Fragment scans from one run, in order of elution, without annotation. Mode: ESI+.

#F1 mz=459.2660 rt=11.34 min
intense (>33%): 403.204; 347.141; 291.078
moderate (8-33%): 459.265

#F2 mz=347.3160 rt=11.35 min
intense (>33%): 89.060
moderate (8-33%): 151.097; 133.086; 85.101
faint (<8%): 107.070; 97.101; 83.086

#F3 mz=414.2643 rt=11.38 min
intense (>33%): 414.267
moderate (8-33%): 382.241; 373.261; 271.154; 109.101
faint (<8%): 345.900; 258.116; 174.964; 121.101; 121.066; 107.086; 95.086; 81.070

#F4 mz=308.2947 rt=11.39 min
intense (>33%): 308.295; 291.268; 273.258; 121.101; 109.102; 97.101; 95.086; 83.086; 81.070
moderate (8-33%): 285.010; 217.808; 214.151; 207.212; 189.112; 175.149; 161.133; 151.149; 147.117; 135.117; 133.101; 126.092; 123.117; 119.086; 114.092; 107.085; 105.070; 97.065; 93.070
faint (<8%): 85.982

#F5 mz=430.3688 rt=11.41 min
intense (>33%): 430.368; 168.139; 151.112; 133.101; 93.070
moderate (8-33%): 150.128; 110.097; 109.101; 107.086; 95.086; 81.070
faint (<8%): 349.276; 280.264; 263.237; 245.228; 175.149; 149.133; 135.117; 123.117; 121.102; 105.070; 98.097; 91.054; 83.086

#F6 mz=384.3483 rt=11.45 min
intense (>33%): 338.342; 97.101
moderate (8-33%): 321.315; 303.305; 163.149; 149.132; 135.117; 128.108; 123.117; 121.101; 114.091; 111.117; 111.081; 109.101; 107.086; 100.076; 97.065; 95.086; 93.070; 85.101; 83.086; 81.070
faint (<8%): 271.243; 240.233; 221.227; 205.195; 191.180; 177.164; 153.128; 151.149; 142.123; 139.112; 125.132; 125.096; 86.060; 79.055

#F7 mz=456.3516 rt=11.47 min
intense (>33%): 407.297; 336.327; 319.300; 301.289; 123.117; 121.101; 109.101; 97.101; 95.086; 83.086; 81.070
moderate (8-33%): 456.357; 447.348; 205.196; 189.164; 161.133; 151.148; 149.133; 147.117; 142.123; 137.133; 135.117; 133.101; 128.107; 119.086; 114.092; 111.117; 111.080; 107.085; 105.070; 97.065; 93.070; 91.054; 79.054
faint (<8%): 125.096; 100.076

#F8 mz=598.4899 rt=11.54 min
intense (>33%): 133.086; 89.060
moderate (8-33%): 177.113; 85.101
faint (<8%): 581.461; 447.350; 371.228; 343.323; 299.295; 283.174; 255.232; 221.139; 117.091; 97.101; 87.044; 83.086

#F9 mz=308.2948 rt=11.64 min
intense (>33%): 308.293; 291.268; 273.258; 123.117; 109.101; 97.101; 95.086; 83.086; 81.070
moderate (8-33%): 177.164; 175.149; 161.133; 149.133; 147.117; 137.133; 135.117; 133.101; 128.107; 121.101; 119.086; 114.091; 111.117; 107.086; 105.070; 100.076; 97.065; 93.070; 79.054
faint (<8%): 193.195; 191.179; 189.164; 163.148; 151.112; 125.096; 111.080; 91.054

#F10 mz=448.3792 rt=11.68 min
intense (>33%): 186.149; 154.123
moderate (8-33%): 416.352; 109.101
faint (<8%): 350.119; 166.123; 119.086; 111.117; 95.085; 93.070; 89.060; 81.070

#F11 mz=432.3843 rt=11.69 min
intense (>33%): 168.138; 151.112; 133.101; 93.070
moderate (8-33%): 282.279; 150.128; 136.112; 119.086; 110.097; 107.086; 98.096; 91.054; 81.070
faint (<8%): 265.253; 247.243; 149.133; 135.116; 125.096; 123.117; 121.101; 111.117; 109.101; 105.070; 97.101; 95.086; 83.086

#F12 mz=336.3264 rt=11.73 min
intense (>33%): 319.300; 301.289; 123.117; 121.101; 109.101; 97.101; 95.086; 83.086; 81.070
moderate (8-33%): 336.327; 189.165; 185.081; 175.148; 161.132; 151.148; 149.133; 147.117; 143.034; 139.112; 137.132; 135.117; 133.101; 129.018; 128.107; 119.086; 114.091; 111.117; 111.080; 107.086; 105.070; 100.076; 97.065; 93.070; 91.054; 86.060; 79.055

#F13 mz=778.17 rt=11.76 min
intense (>33%): 489.056; 418.995; 415.037; 355.071; 344.977; 299.061; 225.043; 223.064; 167.056; 91.057
moderate (8-33%): 420.993; 400.984; 371.064; 359.028; 357.068; 356.071; 285.010; 281.052; 239.095; 237.080; 221.085; 149.045
faint (<8%): 563.073; 534.968; 475.000; 460.952; 447.347; 431.080; 429.089; 361.027; 301.060; 297.082; 287.010; 283.030; 227.023; 114.073

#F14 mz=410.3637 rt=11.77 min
intense (>33%): 172.133; 140.107
moderate (8-33%): 97.101; 95.086
faint (<8%): 123.080

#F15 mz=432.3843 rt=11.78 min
intense (>33%): 168.139; 151.112; 133.101; 93.070
moderate (8-33%): 432.385; 282.279; 150.128; 110.097
faint (<8%): 265.253; 247.242; 149.132; 135.117; 125.096; 121.101; 111.117; 109.101; 107.086; 105.070; 98.097; 97.101; 95.086; 91.054; 83.086; 81.070

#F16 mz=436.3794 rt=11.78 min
intense (>33%): 172.133; 140.107
moderate (8-33%): 97.101; 95.086
faint (<8%): 123.081; 122.097; 112.112; 81.070

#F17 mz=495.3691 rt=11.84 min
intense (>33%): 477.358; 445.332; 399.327; 385.311; 363.290; 361.275; 303.268
moderate (8-33%): 427.322; 417.338; 413.305; 403.323; 395.297; 367.301; 345.279; 325.289; 285.258; 259.243; 193.196; 173.133; 159.117; 157.086; 147.117; 145.102; 135.117; 133.101; 131.086; 123.117; 121.101; 119.086; 109.101; 107.086; 105.070; 97.065; 95.086; 93.070; 81.070

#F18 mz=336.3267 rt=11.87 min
intense (>33%): 336.327; 319.300; 301.289; 123.117; 109.101; 97.101; 95.086; 83.086; 81.070
moderate (8-33%): 185.081; 175.148; 165.164; 163.149; 161.133; 151.149; 149.132; 147.117; 137.133; 135.117; 133.101; 129.018; 128.107; 125.097; 121.101; 119.086; 114.092; 111.117; 107.086; 105.070; 100.076; 97.065; 93.070; 91.054; 79.055
faint (<8%): 142.122; 85.101

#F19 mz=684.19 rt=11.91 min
intense (>33%): 427.091; 371.066; 353.073; 297.046
moderate (8-33%): 501.110; 359.029; 355.070; 299.062; 285.010; 225.043; 223.064; 91.058
faint (<8%): 429.089; 373.082; 371.110; 315.057; 283.029; 282.994; 167.055; 107.053

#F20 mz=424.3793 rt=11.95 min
intense (>33%): 186.149; 154.123
moderate (8-33%): 109.101
faint (<8%): 137.096; 119.086; 95.086

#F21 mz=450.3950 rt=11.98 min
intense (>33%): 186.149; 154.123
moderate (8-33%): 109.101
faint (<8%): 418.368; 137.096; 119.086; 95.086

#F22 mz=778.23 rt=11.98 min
intense (>33%): 445.083; 359.029; 355.070; 299.062; 285.010; 225.043; 91.057
moderate (8-33%): 489.058; 429.089; 418.996; 415.038; 373.083; 371.105; 371.060; 344.977; 281.051; 268.978; 239.096; 223.064; 181.071; 167.056; 149.045
faint (<8%): 447.348; 420.998; 400.985; 358.984; 357.014; 342.997; 341.020; 303.020; 297.083; 283.031; 227.023; 221.085; 114.073; 107.053

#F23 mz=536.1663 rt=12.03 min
intense (>33%): 299.062
moderate (8-33%): 415.037; 359.029; 344.977; 281.051; 239.095; 167.056; 149.045; 91.057
faint (<8%): 503.108; 283.030; 225.043; 223.064; 221.085

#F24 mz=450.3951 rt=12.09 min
intense (>33%): 186.149; 154.123
moderate (8-33%): 109.101
faint (<8%): 418.370; 137.096; 136.112; 95.086; 93.070

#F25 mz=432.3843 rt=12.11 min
intense (>33%): 168.139; 151.112; 136.112; 119.086; 93.070
moderate (8-33%): 400.358; 91.054
faint (<8%): 138.128; 133.102; 125.096; 123.081; 121.101; 117.070; 110.096; 109.102; 109.065; 107.086; 95.086; 81.070

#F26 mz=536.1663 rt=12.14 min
intense (>33%): 299.062
moderate (8-33%): 415.037; 359.030; 344.977; 283.030; 281.051; 167.056; 149.045; 91.058
faint (<8%): 503.108; 239.096; 225.044; 223.063

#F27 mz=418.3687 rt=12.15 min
intense (>33%): 154.123; 93.070
moderate (8-33%): 282.280; 137.096; 136.112; 119.086; 109.101; 95.086; 91.054
faint (<8%): 265.253; 247.243; 111.081; 110.097; 97.101; 83.086; 81.070

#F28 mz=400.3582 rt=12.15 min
intense (>33%): 136.112; 119.086
moderate (8-33%): 93.070; 91.054
faint (<8%): 282.279

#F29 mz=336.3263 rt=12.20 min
intense (>33%): 319.300; 301.289; 109.101; 97.101; 95.086; 83.086; 81.070
moderate (8-33%): 336.328; 175.149; 161.133; 151.149; 149.133; 147.117; 137.133; 135.117; 133.101; 128.107; 123.117; 121.101; 119.086; 114.092; 111.117; 111.081; 107.086; 105.070; 100.076; 97.065; 93.070; 91.054; 85.101; 79.055
faint (<8%): 189.164; 185.081; 163.148; 129.018; 125.096

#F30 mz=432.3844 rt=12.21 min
intense (>33%): 168.139; 136.112; 119.086; 93.070
moderate (8-33%): 151.112; 91.054
faint (<8%): 400.358; 282.279; 138.128; 125.096; 121.102; 117.070; 110.097; 109.102; 109.065; 107.085; 95.086; 81.070

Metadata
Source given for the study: environmental samples
Instrument: Q Exactive
Preparation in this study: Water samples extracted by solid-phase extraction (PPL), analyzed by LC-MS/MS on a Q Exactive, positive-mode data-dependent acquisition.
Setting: coral reef, Moorea
Extract: solid-phase extraction (PPL)
Material: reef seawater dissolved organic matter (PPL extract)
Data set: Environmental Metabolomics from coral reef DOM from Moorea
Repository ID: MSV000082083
